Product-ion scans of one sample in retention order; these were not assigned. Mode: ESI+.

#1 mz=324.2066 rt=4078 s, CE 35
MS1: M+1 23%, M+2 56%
- 306.053/2
- 268.188/100
- 212.164/3

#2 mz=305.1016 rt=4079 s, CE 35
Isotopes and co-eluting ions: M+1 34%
- 287.199/3
- 203.015/100

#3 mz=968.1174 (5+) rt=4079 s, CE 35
- 1261.688/29
- 1255.556/9
- 1212.526/11
- 1163.456/13
- 1107.518/30
- 1102.939/100
- 1054.654/10
- 1045.463/19
- 950.338/10
- 946.411/26
- 934.937/10
- 909.303/11
- 872.788/17
- 410.149/8

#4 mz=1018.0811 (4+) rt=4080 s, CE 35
- 1297.526/29
- 1268.973/41
- 1247.457/53
- 1183.263/25
- 1156.795/22
- 1155.570/30
- 1154.835/40
- 1120.177/25
- 1063.918/96
- 971.033/100
- 914.361/40
- 878.804/67
- 765.447/27
- 737.132/36

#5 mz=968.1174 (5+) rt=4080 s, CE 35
- 1261.330/25
- 1255.849/8
- 1212.360/16
- 1102.888/100
- 1070.563/16
- 1054.620/13
- 1049.624/8
- 1016.990/10
- 950.283/24
- 947.457/8
- 946.173/29
- 900.999/8
- 770.251/8
- 618.500/10

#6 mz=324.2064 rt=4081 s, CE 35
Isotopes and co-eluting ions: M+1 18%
- 306.321/1
- 268.163/100
- 212.106/3

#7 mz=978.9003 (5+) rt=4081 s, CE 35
- 1487.052/72
- 1394.644/51
- 1393.764/57
- 1321.081/100
- 1320.103/43
- 1195.570/43
- 1192.391/67
- 1191.598/55
- 1188.970/43
- 1156.879/56
- 1156.194/44
- 1116.730/52
- 1109.992/49
- 893.747/74

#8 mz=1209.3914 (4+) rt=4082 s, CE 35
- 1996.314/20
- 1474.992/21
- 1419.144/100
- 1192.323/40
- 1148.984/31
- 1051.812/25
- 1037.749/25
- 1036.652/56
- 1022.333/40
- 927.457/46
- 877.868/93
- 830.208/30
- 765.985/26
- 744.650/60

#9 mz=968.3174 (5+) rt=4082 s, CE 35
- 1261.569/19
- 1255.674/13
- 1212.722/9
- 1107.371/24
- 1102.811/100
- 1070.689/25
- 1054.450/13
- 1045.429/14
- 1017.024/6
- 949.638/8
- 946.170/32
- 909.388/26
- 872.588/19
- 836.915/6

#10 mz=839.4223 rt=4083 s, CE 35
- 821.553/30
- 820.507/53
- 802.444/4
- 793.907/4
- 761.604/38
- 760.551/100
- 749.892/4
- 738.208/6
- 724.517/8
- 658.450/6
- 641.564/8
- 627.504/10
- 615.409/4
- 598.583/21

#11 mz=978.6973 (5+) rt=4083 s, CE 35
- 1487.032/100
- 1394.103/36
- 1320.906/41
- 1319.949/69
- 1195.214/25
- 1192.131/21
- 1189.023/35
- 1155.954/24
- 1120.772/34
- 1116.235/27
- 1109.829/36
- 893.815/44
- 752.021/30
- 539.669/21

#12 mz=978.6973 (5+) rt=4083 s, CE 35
- 1487.606/70
- 1394.613/54
- 1393.824/54
- 1321.258/80
- 1320.266/100
- 1192.453/65
- 1191.632/64
- 1156.895/69
- 1156.042/59
- 1121.727/40
- 1073.237/40
- 959.242/46
- 893.480/45
- 634.028/48

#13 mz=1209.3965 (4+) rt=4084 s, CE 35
- 1174.115/100
- 1164.590/18
- 1109.786/29
- 787.367/47
- 695.405/19
- 640.605/29
- 559.474/87

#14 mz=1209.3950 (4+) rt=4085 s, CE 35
- 1904.108/28
- 1229.572/58
- 1166.060/37
- 1157.685/14
- 1131.292/72
- 1117.295/93
- 1099.329/80
- 1060.517/51
- 1047.565/30
- 935.880/16
- 821.464/37
- 713.189/27
- 710.659/100
- 560.980/31

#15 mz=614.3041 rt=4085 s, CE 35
- 597.463/42
- 596.504/100
- 595.436/76
- 591.539/30
- 582.623/33
- 581.473/31
- 569.419/18
- 568.425/15
- 556.233/25
- 541.895/15
- 527.617/16
- 485.417/16
- 330.283/20
- 302.293/16

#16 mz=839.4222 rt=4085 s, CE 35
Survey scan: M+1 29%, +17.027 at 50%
- 821.435/28
- 820.521/73
- 778.484/5
- 766.410/4
- 761.689/52
- 760.508/100
- 724.707/9
- 707.178/4
- 658.563/4
- 640.544/9
- 627.439/9
- 615.376/13
- 599.641/4
- 598.537/17

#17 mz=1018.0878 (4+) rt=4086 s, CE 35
- 1268.890/42
- 1248.073/32
- 1183.668/34
- 1155.805/100
- 1154.893/35
- 1120.634/24
- 1076.951/26
- 1063.815/85
- 971.528/32
- 970.795/79
- 879.712/45
- 878.763/73
- 851.094/43
- 765.649/30

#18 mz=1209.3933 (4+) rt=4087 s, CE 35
- 1368.711/23
- 1356.117/25
- 1192.749/27
- 1191.697/10
- 1166.314/6
- 1165.470/100
- 1164.199/37
- 1047.465/25
- 847.797/14
- 711.607/23
- 689.735/9
- 674.442/32

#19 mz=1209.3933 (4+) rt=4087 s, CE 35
- 1765.593/52
- 1602.012/31
- 1380.950/58
- 1367.948/65
- 1332.726/100
- 1284.926/75
- 1196.946/36
- 1193.020/69
- 1165.760/39
- 1124.562/54
- 1042.929/41
- 958.086/53
- 936.573/35
- 654.010/38

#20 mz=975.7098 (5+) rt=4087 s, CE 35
- 1479.678/48
- 1478.891/30
- 1386.125/72
- 1312.457/68
- 1284.040/28
- 1213.724/18
- 1191.088/29
- 1190.160/100
- 1184.234/26
- 1149.069/43
- 1148.167/31
- 957.390/24
- 880.296/26
- 596.172/22

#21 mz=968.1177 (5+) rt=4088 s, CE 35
- 1261.340/43
- 1212.795/11
- 1168.631/10
- 1107.313/18
- 1104.736/8
- 1102.867/100
- 1070.820/10
- 1065.944/12
- 1054.474/12
- 1045.346/20
- 1017.102/20
- 946.202/65
- 909.453/22
- 872.756/13

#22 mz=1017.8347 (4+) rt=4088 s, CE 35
- 1269.179/36
- 1268.472/28
- 1247.375/40
- 1218.861/33
- 1155.552/100
- 1076.633/28
- 1063.772/78
- 997.887/36
- 971.325/38
- 970.633/75
- 914.593/31
- 878.950/61
- 851.002/32
- 765.574/45

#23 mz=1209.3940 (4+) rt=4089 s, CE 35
- 1757.225/78
- 1678.935/37
- 1642.410/54
- 1594.422/47
- 1464.928/78
- 1451.669/100
- 1415.648/33
- 1381.906/74
- 1332.426/65
- 1164.264/77
- 1096.455/43
- 1036.707/49
- 828.989/52
- 566.340/32

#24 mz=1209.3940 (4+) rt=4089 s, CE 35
- 1508.705/44
- 1461.651/100
- 1191.085/76
- 1120.656/18
- 1085.055/32
- 1077.169/34
- 1046.723/54
- 938.704/48
- 932.848/28
- 877.594/30
- 857.150/18
- 764.632/11
- 503.164/18
- 435.522/18

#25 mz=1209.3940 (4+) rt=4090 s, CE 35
- 1765.817/13
- 1757.499/16
- 1476.501/100
- 1470.713/20
- 1464.990/10
- 1427.798/16
- 1393.999/21
- 1387.882/12
- 1356.287/13
- 1262.030/18
- 1252.513/11
- 1192.763/13
- 1176.053/13
- 1168.688/11

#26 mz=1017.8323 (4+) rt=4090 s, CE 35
- 1297.543/33
- 1268.735/41
- 1247.652/41
- 1155.800/100
- 1154.912/50
- 1120.439/29
- 1063.918/63
- 971.306/20
- 970.672/53
- 914.103/21
- 879.493/27
- 878.668/45
- 778.119/26
- 765.496/30

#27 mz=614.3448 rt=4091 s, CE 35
- 601.746/26
- 596.549/100
- 595.462/47
- 591.654/26
- 583.135/33
- 572.444/14
- 570.366/36
- 569.502/25
- 553.214/19
- 519.224/16
- 486.164/22
- 348.213/17
- 304.341/27
- 238.207/21

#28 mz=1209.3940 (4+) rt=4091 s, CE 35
- 1190.474/88
- 1181.437/38
- 1172.979/16
- 1138.922/46
- 1090.870/28
- 1087.050/27
- 1044.412/70
- 927.021/49
- 919.532/14
- 865.375/100
- 716.374/35
- 616.143/33
- 431.248/34
- 373.293/39

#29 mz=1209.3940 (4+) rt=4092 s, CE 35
- 1693.372/14
- 1610.026/14
- 1476.885/100
- 1470.956/42
- 1461.915/22
- 1261.727/40
- 1253.162/16
- 1118.164/15
- 1105.882/13
- 1054.740/14
- 1036.534/16
- 987.737/17
- 951.014/13
- 941.176/17

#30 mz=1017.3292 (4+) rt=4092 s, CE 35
- 1242.255/23
- 1183.617/26
- 1063.766/28
- 1000.574/27
- 999.590/25
- 998.578/100
- 986.377/41
- 970.829/31
- 950.995/42
- 887.448/34
- 836.461/30
- 769.167/22
- 570.255/25
- 547.783/24

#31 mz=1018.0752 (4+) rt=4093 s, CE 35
- 1268.679/49
- 1247.571/45
- 1183.835/65
- 1156.546/28
- 1155.638/100
- 1154.841/25
- 1120.240/35
- 1063.683/76
- 970.855/65
- 914.772/42
- 879.025/82
- 851.104/24
- 766.079/25
- 765.353/26

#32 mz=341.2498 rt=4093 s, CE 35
- 323.241/100
- 313.298/2
- 305.313/4
- 299.196/3
- 285.202/2
- 247.262/5
- 245.215/2
- 231.168/1
- 203.180/1
- 161.081/2
- 146.946/2
- 135.058/5
- 121.068/3
- 109.013/3

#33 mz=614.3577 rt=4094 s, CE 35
- 597.631/24
- 596.259/100
- 595.332/65
- 582.556/19
- 554.366/26
- 553.384/33
- 542.761/20
- 533.717/17
- 525.513/22
- 516.312/19
- 484.359/18
- 441.487/17
- 399.302/26
- 304.086/17

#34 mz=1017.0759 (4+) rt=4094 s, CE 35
- 1612.219/31
- 1268.637/31
- 1255.485/52
- 1183.370/19
- 1155.156/20
- 1067.521/38
- 999.535/35
- 998.489/100
- 997.298/21
- 990.010/29
- 973.075/21
- 963.593/21
- 854.663/79
- 726.317/23

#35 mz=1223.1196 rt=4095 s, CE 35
- 1204.664/37
- 1200.824/97
- 1197.492/29
- 1194.089/30
- 1125.625/26
- 1091.049/100
- 1089.852/49
- 1060.374/25
- 990.227/58
- 979.216/31
- 978.101/28
- 959.344/23
- 950.182/33
- 832.528/36

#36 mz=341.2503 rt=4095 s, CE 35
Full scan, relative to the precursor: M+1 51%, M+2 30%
- 323.247/100
- 313.130/3
- 305.161/3
- 283.212/2
- 247.293/5
- 231.209/2
- 205.187/2
- 175.142/2
- 149.142/3
- 147.006/2
- 134.983/3
- 121.092/2
- 109.026/2
- 107.050/2

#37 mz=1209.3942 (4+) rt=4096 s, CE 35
- 1777.393/5
- 1476.666/100
- 1470.731/13
- 1464.330/7
- 1460.636/9
- 1427.912/21
- 1427.245/15
- 1419.936/6
- 1387.865/6
- 1356.474/9
- 1262.056/26
- 1261.438/8
- 1252.119/7
- 959.646/5

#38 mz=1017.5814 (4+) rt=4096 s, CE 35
- 1247.380/62
- 1183.328/47
- 1155.577/100
- 1063.678/92
- 1000.551/38
- 999.501/62
- 997.848/68
- 996.978/50
- 990.351/41
- 971.533/38
- 970.787/77
- 931.917/46
- 878.546/69
- 850.981/38

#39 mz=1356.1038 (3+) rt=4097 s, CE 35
- 1847.519/19
- 1797.338/96
- 1796.576/55
- 1648.510/30
- 1460.736/19
- 1403.962/16
- 1304.469/10
- 1303.361/13
- 1247.485/65
- 1231.915/28
- 1219.002/11
- 1198.296/100
- 1192.593/11
- 1183.615/19

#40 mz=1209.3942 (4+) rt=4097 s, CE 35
- 1442.661/35
- 1264.667/12
- 1191.790/15
- 1190.789/18
- 1164.452/16
- 1157.021/20
- 1104.492/10
- 1046.696/22
- 1031.116/100
- 940.328/14
- 913.258/11
- 884.369/19
- 868.522/16
- 776.253/45

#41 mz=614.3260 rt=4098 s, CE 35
- 606.069/26
- 597.201/18
- 596.385/100
- 595.365/52
- 578.307/15
- 570.529/45
- 565.822/17
- 558.380/19
- 554.432/16
- 521.574/21
- 479.354/20
- 401.349/21
- 352.914/15
- 327.011/14

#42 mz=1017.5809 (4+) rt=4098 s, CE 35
- 1212.449/50
- 1198.696/35
- 1156.065/32
- 1155.430/57
- 1063.824/38
- 999.446/54
- 998.675/52
- 975.958/29
- 913.952/35
- 909.447/29
- 878.488/100
- 873.081/44
- 854.493/38
- 765.491/32

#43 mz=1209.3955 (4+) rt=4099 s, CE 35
- 1476.694/100
- 1470.605/28
- 1452.368/15
- 1393.997/27
- 1387.884/12
- 1356.974/10
- 1349.853/12
- 1326.583/16
- 1262.189/31
- 1261.490/36
- 1252.367/11
- 1171.694/10
- 1164.853/10
- 1164.107/14

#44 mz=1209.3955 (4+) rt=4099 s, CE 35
- 1329.043/19
- 1191.956/100
- 1190.814/81
- 1176.330/32
- 1165.922/30
- 1147.456/30
- 1130.299/30
- 1121.568/64
- 1109.749/32
- 1096.193/33
- 1076.587/36
- 1023.359/42
- 1016.933/20
- 884.541/23

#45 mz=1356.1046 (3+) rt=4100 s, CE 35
- 1847.615/10
- 1797.046/100
- 1796.380/8
- 1648.315/23
- 1591.349/8
- 1460.818/7
- 1404.219/15
- 1303.789/9
- 1303.110/6
- 1248.166/8
- 1247.468/27
- 1232.013/20
- 1198.396/62
- 1183.569/6

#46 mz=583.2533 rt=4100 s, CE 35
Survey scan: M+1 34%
- 566.362/4
- 565.420/20
- 555.339/2
- 539.355/6
- 538.376/2
- 510.245/2
- 509.213/2
- 299.286/9
- 297.127/100
- 271.236/2
- 269.311/6
- 238.065/2
- 237.114/2
- 209.065/1

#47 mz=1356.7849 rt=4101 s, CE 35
- 1338.426/9
- 1304.548/13
- 1303.656/15
- 1297.454/10
- 1248.077/29
- 1247.387/30
- 1232.340/25
- 1231.707/9
- 1218.925/8
- 1198.481/100
- 1192.662/11
- 1183.455/11
- 1155.179/7
- 570.518/12

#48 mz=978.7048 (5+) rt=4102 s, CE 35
- 1487.461/42
- 1486.746/33
- 1394.167/53
- 1320.546/100
- 1192.295/43
- 1156.302/39
- 1121.052/38
- 1116.681/28
- 960.142/35
- 959.225/27
- 950.349/29
- 816.426/69
- 654.356/47
- 633.925/27

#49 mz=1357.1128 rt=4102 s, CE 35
- 1338.581/9
- 1304.643/21
- 1303.573/14
- 1248.485/33
- 1247.658/65
- 1232.289/38
- 1219.542/16
- 1198.999/100
- 1198.358/75
- 1193.258/8
- 1192.337/10
- 1183.831/19
- 1155.187/7
- 570.421/12

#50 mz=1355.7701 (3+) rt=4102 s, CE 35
- 1847.254/7
- 1797.676/12
- 1796.605/100
- 1720.518/31
- 1637.605/20
- 1591.434/5
- 1337.481/11
- 1318.741/3
- 1303.960/10
- 1231.696/27
- 1197.971/14
- 1186.302/39
- 1034.176/6
- 631.442/8

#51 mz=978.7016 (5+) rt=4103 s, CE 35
- 1487.143/68
- 1393.891/72
- 1320.979/100
- 1320.101/89
- 1191.859/39
- 1156.778/53
- 1155.772/49
- 1120.911/73
- 1116.436/65
- 893.359/45
- 830.879/46
- 816.375/53
- 752.261/51
- 654.485/44

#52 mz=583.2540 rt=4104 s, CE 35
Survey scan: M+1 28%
- 567.302/2
- 566.349/10
- 565.374/16
- 540.366/2
- 539.396/4
- 510.391/2
- 300.162/1
- 299.205/10
- 298.196/17
- 297.186/100
- 271.131/2
- 269.195/6
- 237.190/2
- 209.048/3

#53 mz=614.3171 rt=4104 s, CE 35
- 597.306/55
- 596.341/100
- 595.346/84
- 587.510/20
- 581.649/22
- 573.602/30
- 570.464/41
- 568.334/14
- 530.764/14
- 503.281/15
- 452.258/16
- 401.280/19
- 342.287/18
- 341.203/22

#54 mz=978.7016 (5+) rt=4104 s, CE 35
- 1486.610/84
- 1393.559/41
- 1320.544/100
- 1319.770/44
- 1181.744/41
- 1156.390/47
- 1120.889/31
- 950.255/35
- 894.013/36
- 860.526/34
- 830.603/35
- 816.417/67
- 701.900/39
- 645.283/38

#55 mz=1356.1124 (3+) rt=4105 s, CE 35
- 1847.787/14
- 1797.743/33
- 1797.065/100
- 1649.121/12
- 1648.276/18
- 1461.333/10
- 1404.077/10
- 1303.620/11
- 1248.358/9
- 1247.580/35
- 1232.107/24
- 1219.081/8
- 1198.482/89
- 1183.726/16

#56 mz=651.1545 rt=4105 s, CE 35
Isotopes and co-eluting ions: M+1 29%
- 633.444/2
- 632.440/2
- 565.211/5
- 519.188/61
- 501.297/1
- 475.253/4
- 433.111/6
- 403.131/3
- 271.185/100
- 184.064/2

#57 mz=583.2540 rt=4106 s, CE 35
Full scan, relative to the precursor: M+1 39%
- 567.421/2
- 566.386/10
- 565.426/16
- 540.402/2
- 539.426/4
- 300.263/2
- 299.211/10
- 298.184/19
- 297.188/100
- 271.272/1
- 269.113/6
- 253.296/1
- 237.122/2
- 209.174/2

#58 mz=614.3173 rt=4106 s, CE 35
- 597.531/20
- 596.376/83
- 595.290/100
- 586.310/19
- 584.765/17
- 581.603/15
- 569.627/22
- 568.005/26
- 533.434/17
- 474.241/23
- 452.272/26
- 367.168/16
- 342.305/25
- 341.297/25

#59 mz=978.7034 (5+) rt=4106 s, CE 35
- 1487.219/80
- 1394.621/49
- 1321.037/100
- 1195.576/59
- 1190.016/49
- 1189.054/45
- 1156.766/96
- 1155.828/49
- 1110.007/66
- 959.281/54
- 893.620/44
- 830.776/44
- 816.395/52
- 654.056/61

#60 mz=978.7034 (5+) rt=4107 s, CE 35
- 1487.652/69
- 1486.781/37
- 1394.703/47
- 1393.967/50
- 1320.484/100
- 1192.097/34
- 1156.526/71
- 1120.895/57
- 960.333/53
- 950.076/40
- 945.747/73
- 893.703/34
- 816.467/35
- 752.080/48

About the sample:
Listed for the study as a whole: Petroselinum crispum, blank sample
MS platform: LTQ-FT (Thermo Fisher Scientific)
Sample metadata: tissue: shoot; treatment: cultivation shelf grown; organism: Petroselinum crispum; cultivar: Paramount
Project: LC-MS analysis of parsley
Accession: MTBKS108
